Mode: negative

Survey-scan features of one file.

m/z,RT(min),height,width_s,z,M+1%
148.900,8.52,2.3e1,13,-,-
216.823,8.52,2.2e1,12,-,-
318.740,8.52,1.7e1,10,-,-
258.822,8.54,2.0e1,8,-,-
163.887,8.54,2.0e1,19,-,-
238.861,8.54,1.8e1,10,-,-
250.934,8.54,1.7e1,23,-,-
604.600,8.54,1.1e1,11,-,-
158.933,8.54,9.7e0,13,-,-
501.653,8.55,1.3e1,7,-,-
104.925,8.55,9.1e0,7,-,-
440.654,8.55,9.1e0,8,-,-
319.749,8.57,1.7e1,9,-,-
553.637,8.57,9.1e0,9,-,-
434.658,8.57,8.1e0,5,-,-
560.673,8.60,1.5e1,8,-,-
342.843,8.62,2.3e1,24,-,-
176.891,8.62,1.2e1,12,-,-
309.774,8.64,2.0e1,10,-,-
262.817,8.66,2.6e1,9,-,-
296.784,8.66,2.6e1,17,-,-
246.849,8.66,2.4e1,11,-,-
299.784,8.66,1.6e1,9,-,-
430.792,8.66,1.2e1,5,-,-
142.891,8.67,2.2e1,15,-,-
180.937,8.67,9.1e0,10,-,-
187.881,8.69,1.7e1,21,-,-
452.654,8.69,1.0e1,6,-,-
258.815,8.71,2.0e1,6,-,-
642.611,8.71,1.4e1,5,-,-
189.884,8.71,1.3e1,5,-,-
234.863,8.71,1.1e1,7,-,-
202.885,8.72,2.7e1,30,-,-
365.710,8.72,1.6e1,10,-,-
301.772,8.74,2.8e1,9,-,-
204.881,8.74,1.5e1,20,-,-
361.723,8.76,2.0e1,14,-,-
219.818,8.76,1.2e1,10,-,-
674.550,8.76,8.8e0,9,-,-
123.965,8.76,8.0e0,13,-,-
